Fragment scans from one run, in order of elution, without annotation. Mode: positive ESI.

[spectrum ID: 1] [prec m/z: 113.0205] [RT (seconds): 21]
mass/charge,I
113.020,1000
95.060,202
83.059,175

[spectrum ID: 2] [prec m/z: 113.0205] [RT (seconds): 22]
mass/charge,I
113.020,1000
95.060,135
108.960,69
93.956,40

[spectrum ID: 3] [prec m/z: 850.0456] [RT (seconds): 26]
mass/charge,I
808.000,1000
850.046,480
808.995,242
675.981,160
810.005,56
563.964,55
175.988,39
693.971,33
543.963,30
676.977,30
244.937,27
130.088,26
441.994,26
694.017,25
339.020,25
185.952,23
429.957,22
246.910,22
800.973,22
359.941,21
808.162,21
384.951,20

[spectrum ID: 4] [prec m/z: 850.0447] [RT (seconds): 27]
mass/charge,I
808.002,1000
850.048,406
808.997,143
675.984,127
655.973,69
543.965,61
319.934,43
391.941,35
568.952,34
563.969,30
673.071,27
807.877,27
253.986,25
245.935,24
284.869,23
807.823,21
762.260,20
809.993,20
677.993,20
250.915,19
550.085,19
676.926,19

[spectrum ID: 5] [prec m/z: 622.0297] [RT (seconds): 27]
mass/charge,I
622.028,1000
351.965,104
540.003,99
125.990,66
558.016,57
287.943,50
518.478,48
285.960,43
332.942,41
166.094,39
247.925,38
331.959,38
165.000,37
477.990,36
393.974,35
394.968,35
455.986,35
487.070,35
304.801,34
313.954,34
246.929,32
307.958,32

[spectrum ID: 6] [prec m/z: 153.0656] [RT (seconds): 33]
mass/charge,I
153.064,1000
136.038,165
137.012,90
151.038,90
147.951,76
109.103,73
129.022,73
135.099,45

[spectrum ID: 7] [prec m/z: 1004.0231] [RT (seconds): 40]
mass/charge,I
943.990,1000
945.004,209
88.113,127
732.379,103
518.009,94
762.090,94
334.837,86
922.002,83
582.155,80
625.800,80
790.043,80
183.062,77
943.877,77
944.224,77
591.720,71
649.013,71
903.341,71
879.602,68
545.847,65
922.999,65
188.047,62
579.889,62

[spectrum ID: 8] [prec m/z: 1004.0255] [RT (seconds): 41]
mass/charge,I
943.993,1000
944.986,299
514.547,176
84.084,148
677.841,106
943.898,106
402.902,92
773.397,92
83.024,88
950.350,88
175.050,85
652.279,81
647.740,74
705.882,74
757.861,74
550.021,70
821.572,67
607.788,63
990.011,63
568.861,56
862.866,56
922.006,53

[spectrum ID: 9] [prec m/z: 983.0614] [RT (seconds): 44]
mass/charge,I
922.016,1000
923.002,181
789.985,119
924.005,119
258.948,104
849.286,88
791.008,85
790.948,79
433.936,73
921.790,71
351.026,65
822.030,65
853.343,65
245.924,62
265.256,59
451.476,59
576.955,59
794.151,59
922.909,59
452.929,54
469.903,54
451.920,51

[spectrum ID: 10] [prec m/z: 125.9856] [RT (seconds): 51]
mass/charge,I
84.960,1000
120.986,136
99.002,89
97.985,72
110.974,72
84.936,64
102.954,64
102.966,64
120.959,57
124.032,57
115.020,52
98.061,47
109.960,47
112.963,32

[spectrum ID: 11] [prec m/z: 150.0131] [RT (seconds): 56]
mass/charge,I
150.014,1000
139.039,258
84.959,232
128.080,187
128.982,187
99.003,167
110.007,141
96.998,131
132.002,81

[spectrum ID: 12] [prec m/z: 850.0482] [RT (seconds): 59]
mass/charge,I
808.002,1000
850.046,454
809.003,205
675.981,88
807.921,45
563.977,45
278.046,38
431.964,35
256.966,31
328.964,30
348.970,30
543.965,29
293.986,27
808.121,24
809.954,23
173.994,22
675.904,22
676.982,22
750.886,22
212.918,21
339.935,21
635.972,21

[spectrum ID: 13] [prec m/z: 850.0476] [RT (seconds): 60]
mass/charge,I
808.001,1000
850.050,370
809.004,154
808.936,84
807.941,79
675.978,77
543.967,73
655.991,47
693.998,44
175.986,40
810.014,39
348.984,37
796.575,37
359.949,34
245.938,30
533.896,30
818.023,29
563.982,28
244.869,27
252.968,27
698.961,25
713.351,25

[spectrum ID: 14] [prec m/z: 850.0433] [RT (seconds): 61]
mass/charge,I
808.002,1000
850.044,316
809.002,228
675.971,116
563.969,76
543.963,57
245.939,51
451.962,37
807.872,37
655.952,29
344.016,28
545.926,27
319.946,26
635.989,26
820.019,25
175.011,23
227.929,23
656.186,23
407.825,23
494.423,23
524.943,23
529.394,23

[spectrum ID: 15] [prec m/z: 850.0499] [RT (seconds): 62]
mass/charge,I
808.000,1000
850.047,442
809.007,264
675.977,174
245.942,75
807.864,59
359.947,56
563.973,52
246.922,51
245.849,50
655.980,46
451.973,44
299.928,37
525.133,37
808.947,36
655.932,33
178.997,32
244.078,32
543.946,31
605.672,30
736.384,30
317.935,28

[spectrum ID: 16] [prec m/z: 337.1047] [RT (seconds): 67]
mass/charge,I
337.102,1000
331.213,134
225.051,125
318.051,125
151.156,116
151.931,116
324.984,116
279.091,111
331.137,107
313.205,97
335.177,97
325.025,93
301.035,83
84.934,74
334.999,74
262.086,56

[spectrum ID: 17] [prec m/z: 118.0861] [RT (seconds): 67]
mass/charge,I
118.087,1000
101.022,31

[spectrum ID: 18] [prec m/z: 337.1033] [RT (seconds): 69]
mass/charge,I
337.103,1000
313.201,119
185.028,107
292.888,95
319.813,95
135.001,83
332.907,79
268.901,71
157.997,67
262.978,67
300.973,67
196.879,51

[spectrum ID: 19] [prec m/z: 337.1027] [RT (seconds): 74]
mass/charge,I
337.108,1000
290.744,160
265.248,151
321.294,146
322.313,137
333.101,132
225.031,123
156.888,119
313.999,114
237.083,110
251.119,105
140.005,100
249.004,100
255.268,100
314.217,96
285.998,82
216.978,78
335.213,78
246.972,68
97.096,55

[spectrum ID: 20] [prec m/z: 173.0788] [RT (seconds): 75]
mass/charge,I
84.959,1000
173.078,653
162.008,420
125.983,229
150.013,163
130.044,147
165.001,135
156.961,118
83.020,86
100.994,86
104.971,86
166.985,69
155.066,61

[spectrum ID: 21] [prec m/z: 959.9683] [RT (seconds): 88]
mass/charge,I
959.969,1000
957.988,220
898.700,111
790.014,109
713.966,88
874.174,88
460.943,75
627.053,68
825.981,68
922.052,66
442.466,59
822.921,57
922.012,57
489.942,54
195.072,52
633.913,52
291.920,50
330.959,50
667.810,50
685.772,50
853.893,50
856.218,50

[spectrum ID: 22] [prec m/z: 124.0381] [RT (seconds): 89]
mass/charge,I
124.039,1000
84.961,83
108.016,80
112.039,62

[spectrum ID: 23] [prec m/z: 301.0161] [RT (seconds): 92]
mass/charge,I
221.057,1000
186.088,532
223.054,505
222.061,294
301.014,272
204.033,169
185.083,132
299.374,91
167.080,83
132.074,74
220.957,69
127.061,64
168.052,64
169.065,64
231.075,64
187.045,59
191.879,56
169.046,54
171.102,54
220.878,54
221.798,54
258.968,54

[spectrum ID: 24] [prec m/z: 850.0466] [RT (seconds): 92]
mass/charge,I
807.999,1000
850.054,227
808.997,184
675.969,59
807.909,55
543.956,54
175.987,47
810.017,44
655.971,40
636.963,36
319.937,35
563.953,35
789.976,34
228.946,33
267.008,31
368.972,31
563.920,31
676.969,31
288.010,28
646.876,28
245.933,27
451.963,27

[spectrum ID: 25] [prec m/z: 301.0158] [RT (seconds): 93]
mass/charge,I
221.058,1000
186.088,447
223.055,234
301.019,189
222.065,111
185.081,73
204.032,59
276.080,50
195.046,43
84.041,41
183.009,37
242.093,35
171.815,33
219.039,33
243.051,33
158.992,30
159.114,30
167.943,30
140.069,29
185.009,26
237.980,24
159.043,23

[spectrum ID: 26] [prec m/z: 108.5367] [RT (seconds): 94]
mass/charge,I
87.006,1000
95.012,654
96.011,372
105.015,321

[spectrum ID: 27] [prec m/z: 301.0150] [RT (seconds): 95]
mass/charge,I
221.059,1000
301.017,352
186.090,317
185.082,245
223.055,196
222.061,114
184.075,82
187.094,70
111.096,43
91.023,42
282.158,41
152.055,39
205.020,39
177.088,34
216.095,33
84.045,32
132.100,31
170.999,30
258.961,29
156.114,27
185.032,27
299.101,27

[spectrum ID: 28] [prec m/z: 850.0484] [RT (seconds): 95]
mass/charge,I
808.002,1000
850.049,316
809.001,161
245.939,73
655.968,53
175.985,48
451.955,41
248.923,40
212.911,37
205.096,36
232.928,36
605.898,36
675.972,36
831.560,35
387.992,33
391.935,33
397.275,33
221.055,32
429.961,32
459.086,31
542.973,31
543.977,31

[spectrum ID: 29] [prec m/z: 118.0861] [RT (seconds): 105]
mass/charge,I
118.088,1000
90.042,37

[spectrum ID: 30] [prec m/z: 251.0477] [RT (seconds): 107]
mass/charge,I
251.049,1000
147.055,416
148.058,130
164.017,129
164.038,129
178.027,106
120.047,64
121.057,59
88.038,47
186.021,40
235.030,40
248.036,37
196.057,35
204.101,34
222.071,34
180.059,33
105.027,31
237.003,31
134.058,30
175.118,30
248.076,30
116.050,29

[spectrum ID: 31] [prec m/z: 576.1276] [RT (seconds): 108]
mass/charge,I
415.081,1000
397.069,266
254.035,242
192.032,216
210.044,175
416.085,166
236.024,132
228.052,110
345.112,106
327.103,89
211.050,81
180.065,79
272.044,54
174.024,50
415.030,38
433.084,35
398.081,32
162.026,31
163.003,28
358.070,28
438.100,28
186.023,27

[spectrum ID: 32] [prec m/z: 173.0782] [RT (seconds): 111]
mass/charge,I
173.078,1000
150.011,371
167.963,166
156.102,130
168.018,115
90.057,101
80.991,86
84.959,86
122.020,72
145.008,72
157.081,68
140.954,58
149.935,40

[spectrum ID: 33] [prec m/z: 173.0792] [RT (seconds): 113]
mass/charge,I
173.078,1000
150.013,502
132.003,304
131.930,213
169.038,164
76.040,150
132.040,140
102.886,135
93.020,130
162.020,126
143.999,116
149.942,106
139.006,92
109.105,87
149.985,87
88.013,77
167.951,58

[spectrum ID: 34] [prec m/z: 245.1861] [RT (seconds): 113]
mass/charge,I
227.088,1000
245.183,837
86.095,689
199.188,187
123.023,179
184.076,163
159.091,151
184.009,147
167.016,131
217.186,128
76.037,120
87.101,120
227.056,104
143.025,96
165.100,96
167.048,96
167.072,96
133.085,88
139.052,88
194.041,84
230.009,84
222.040,80

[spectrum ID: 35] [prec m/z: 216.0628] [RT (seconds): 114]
mass/charge,I
216.061,1000
145.139,104
171.013,96
188.021,93
203.029,90
151.943,79
172.119,73
207.012,65
93.070,56
131.003,54
214.140,54
133.924,51
167.989,51
200.121,48
199.066,39
205.929,34
211.007,34
214.059,31

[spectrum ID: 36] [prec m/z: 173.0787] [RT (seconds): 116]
mass/charge,I
150.015,1000
132.101,854
128.108,836
173.076,827
131.998,464
84.956,354
126.095,327
149.940,318
128.081,245
156.098,245
131.929,209
154.969,209
149.989,200
86.092,191
100.989,164
146.054,164

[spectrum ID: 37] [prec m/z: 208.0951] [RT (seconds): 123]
mass/charge,I
208.095,1000
166.087,181
120.079,141
162.091,115
162.004,42
143.995,30
121.065,26
163.096,25
162.057,23
190.087,23
204.021,16
167.069,16
191.108,15
187.049,14
121.083,13
132.050,13
149.060,12
84.960,12
185.024,12
83.087,12
167.088,12
162.122,11

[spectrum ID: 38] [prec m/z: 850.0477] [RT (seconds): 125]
mass/charge,I
808.003,1000
850.052,406
808.998,240
563.968,154
675.984,122
695.992,87
247.929,60
175.989,49
543.949,49
245.940,48
138.056,47
246.922,46
594.832,46
666.013,46
388.980,45
694.019,45
134.049,44
476.204,39
479.056,39
477.456,38
239.171,37
564.936,37

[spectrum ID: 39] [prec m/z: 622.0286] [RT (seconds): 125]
mass/charge,I
622.031,1000
540.004,125
247.926,80
477.982,61
558.032,59
232.176,48
185.958,47
351.961,47
341.186,46
331.956,45
309.951,43
185.008,42
86.095,41
250.150,41
288.926,41
393.963,41
235.049,39
263.907,39
129.096,38
287.941,38
310.989,38
104.055,36

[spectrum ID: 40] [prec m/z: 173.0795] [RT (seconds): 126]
mass/charge,I
150.014,1000
173.078,444
84.961,195
114.963,147
131.926,135
149.045,135
147.028,120
151.021,113
143.992,105
147.052,102
160.023,98
132.005,90
157.099,90
113.986,83
130.962,83
149.974,83
149.946,79
135.042,71
167.947,68
156.100,56
99.083,45

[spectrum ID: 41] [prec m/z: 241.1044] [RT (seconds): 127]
mass/charge,I
241.102,1000
201.950,137
85.099,103
156.013,103
83.048,100
177.083,89
156.998,86
233.096,79
93.068,76
168.107,76
165.059,69
162.090,65
213.168,65
183.137,62

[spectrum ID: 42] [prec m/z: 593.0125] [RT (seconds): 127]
mass/charge,I
307.003,1000
308.999,316
308.012,134
325.010,53
310.001,50
285.022,33
308.155,25
287.020,21
309.164,20
358.981,15
508.588,15
573.395,15
86.096,12
261.127,12
473.741,12
158.005,12
496.153,12
376.994,11
549.949,11
201.061,11
297.119,11
306.158,11

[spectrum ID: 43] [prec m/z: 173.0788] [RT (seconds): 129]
mass/charge,I
173.077,1000
150.014,648
131.049,221
149.942,177
149.993,160
104.006,102
154.966,84
133.925,81
126.057,78
155.100,67
92.950,64
131.923,64
156.011,64
165.046,64
167.947,61
131.982,58
141.089,58
151.015,58
155.012,55
149.965,49
122.018,44
145.936,38

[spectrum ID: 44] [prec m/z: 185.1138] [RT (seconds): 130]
mass/charge,I
185.115,1000
163.117,269
131.048,200
181.131,139
127.095,129
168.013,85
161.005,83
143.958,69
182.126,67
161.040,63
107.052,59
107.084,57
132.051,57
159.971,57
108.958,55
152.040,53
155.009,49
95.084,48
177.960,48
149.011,44
140.070,42
181.106,42

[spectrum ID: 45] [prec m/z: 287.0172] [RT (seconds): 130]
mass/charge,I
285.130,1000
156.011,467
287.019,208
285.023,143
92.048,114
108.044,105
285.085,71
121.100,49
157.010,46
213.929,40
225.154,35
284.975,31
155.037,30
231.112,30
248.047,30
251.821,29
273.004,28
254.117,26
127.111,25
134.069,25
199.063,25
137.102,24

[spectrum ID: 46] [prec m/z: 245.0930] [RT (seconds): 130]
mass/charge,I
170.062,1000
245.092,129
216.018,118
133.099,99
115.054,79
170.110,62
237.091,62
242.036,62
227.151,58
209.026,55
142.065,53
202.018,53
198.135,48
209.134,48
166.008,46
181.054,39
189.008,39
218.106,39
171.061,35
80.946,30
131.053,30
224.931,30

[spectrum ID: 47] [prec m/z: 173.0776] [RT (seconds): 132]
mass/charge,I
150.014,1000
173.077,847
132.001,276
149.938,116
131.907,93
84.960,90
122.022,86
103.935,82
155.088,82
167.018,82
148.981,78
127.111,75
132.978,67
150.994,67
156.063,45

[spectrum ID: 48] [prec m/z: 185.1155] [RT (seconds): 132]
mass/charge,I
185.113,1000
163.114,219
117.980,125
159.968,118
131.044,113
86.074,85
179.980,78
86.037,73
126.967,68
143.955,66
181.080,66
129.979,61
161.097,61
117.936,59
141.055,59
97.967,54
143.998,54
125.982,52
155.993,49
166.050,49
97.064,47
149.094,47

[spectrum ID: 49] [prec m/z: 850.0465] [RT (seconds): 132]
mass/charge,I
808.003,1000
850.049,500
809.008,109
675.982,54
245.938,51
655.972,45
598.056,43
543.979,38
808.942,37
675.912,36
675.938,36
846.428,36
186.073,35
221.948,35
693.977,34
320.919,33
339.005,33
564.518,33
371.207,31
676.967,30
337.952,29
541.974,29

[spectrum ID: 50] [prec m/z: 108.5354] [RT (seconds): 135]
mass/charge,I
98.013,1000
86.989,800
104.018,625
86.008,575
105.015,575
87.004,450
104.999,400

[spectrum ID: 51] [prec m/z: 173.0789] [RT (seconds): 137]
mass/charge,I
173.078,1000
150.012,509
132.003,150
98.101,106
170.035,81
84.961,77
122.022,66
127.077,66
169.951,62
130.061,59
131.932,59
126.991,55
137.095,51
150.978,51
90.900,44
150.941,44
118.940,42
129.057,42
149.932,35
146.047,33
130.087,29

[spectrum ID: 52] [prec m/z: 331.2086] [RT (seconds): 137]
mass/charge,I
331.209,1000
109.100,60
329.162,60
283.084,43
329.201,39
233.009,34
246.999,33
257.977,32
138.019,30
271.166,30
208.010,29
85.067,28
150.963,28
207.016,28
249.122,28
290.917,28
293.177,28
316.026,28
127.031,27
201.126,27
142.083,26
188.138,26

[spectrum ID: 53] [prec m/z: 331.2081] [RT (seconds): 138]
mass/charge,I
331.208,1000
329.191,312
149.058,79
271.056,42
288.091,41
155.119,32
246.050,30
193.050,29
168.982,28
171.100,28
156.096,26
151.068,25
229.045,25
270.081,25
109.101,24
323.092,23
324.924,22
317.305,20
221.152,19
258.046,19
316.318,19
304.268,18

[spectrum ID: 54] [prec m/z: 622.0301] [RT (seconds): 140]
mass/charge,I
622.031,1000
476.000,105
265.955,92
601.006,51
541.008,50
215.145,49
244.923,49
392.975,49
523.141,49
477.988,47
417.258,46
519.999,46
540.026,46
188.089,45
442.502,45
455.057,45
347.971,43
140.040,39
249.082,39
389.759,38
460.455,38
110.071,37

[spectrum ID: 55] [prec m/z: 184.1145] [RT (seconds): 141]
mass/charge,I
184.113,1000
141.956,539
159.967,528
161.099,465
179.113,349
163.117,299
77.005,271
161.971,243
177.982,229
143.087,155
145.100,155
162.096,127
131.967,109
142.155,106
161.004,95
165.090,95
160.831,92
164.061,92
97.969,88
115.976,88
162.932,88
84.960,85

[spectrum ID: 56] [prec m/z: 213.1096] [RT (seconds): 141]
mass/charge,I
213.108,1000
144.002,167
180.044,133
166.130,108
191.126,94
162.006,78
164.048,72
195.123,67
149.009,58
180.073,53
190.968,47
149.938,31

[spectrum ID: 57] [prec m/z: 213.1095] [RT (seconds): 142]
mass/charge,I
213.110,1000
89.060,207
162.006,163
195.132,144
143.997,141
84.958,115
95.081,107
131.936,107
203.083,96
171.027,89
109.100,81
149.008,78
150.898,67
132.009,56

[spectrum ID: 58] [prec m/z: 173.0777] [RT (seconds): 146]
mass/charge,I
173.078,1000
150.013,502
149.938,215
104.006,131
133.923,124
149.018,109
131.998,105
132.979,105
80.995,102
153.952,102
143.047,98
165.014,95
141.037,87
122.019,80
92.901,76
151.934,69
149.989,62
132.083,47
167.952,44

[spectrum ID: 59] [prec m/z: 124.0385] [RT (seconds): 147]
mass/charge,I
124.039,1000
78.029,50
92.093,50
113.039,49
80.047,27

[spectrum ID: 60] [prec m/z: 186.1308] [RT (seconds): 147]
mass/charge,I
163.115,1000
181.126,422
186.129,369
127.096,159
145.104,156
164.115,136
131.970,110
163.940,106
114.970,96
91.056,90
165.105,90
107.052,83
181.019,80
147.109,76
167.107,76
148.974,73
164.980,70
163.008,66
182.126,66
98.986,56
85.042,53
183.118,50

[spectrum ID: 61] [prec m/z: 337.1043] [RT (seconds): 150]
mass/charge,I
337.104,1000
279.002,182
251.932,104
262.942,101
299.063,98
128.060,94
221.119,94
232.102,94
119.087,91
314.064,81
194.916,78
286.076,78
289.034,78
319.291,78
261.149,72
114.062,68
253.012,68
317.206,68
111.040,65
211.006,65
255.087,65
167.062,62

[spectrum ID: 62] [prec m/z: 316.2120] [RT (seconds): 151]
mass/charge,I
316.216,1000
144.066,586
149.060,335
204.085,198
314.229,145
85.031,127
270.203,112
289.141,96
158.083,94
107.067,81
116.069,81
129.048,74
133.106,71
165.960,71
274.034,71
146.855,69
171.087,69
178.922,69
205.093,69
257.170,69
147.080,63
193.084,58

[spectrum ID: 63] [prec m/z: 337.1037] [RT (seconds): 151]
mass/charge,I
337.106,1000
298.016,196
151.092,191
289.008,152
233.196,142
281.957,142
301.149,142
147.045,132
335.102,132
165.006,127
305.164,123
171.120,113
335.153,113
226.046,103
301.957,103
145.106,98
298.971,98
131.000,93
260.130,93
143.089,88
279.075,88
271.071,83

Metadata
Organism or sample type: Mus musculus
MS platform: maXis
Preparation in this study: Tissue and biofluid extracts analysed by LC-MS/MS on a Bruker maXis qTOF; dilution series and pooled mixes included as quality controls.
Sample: material: fluid; treatment: saline, no Streptococcus
Title: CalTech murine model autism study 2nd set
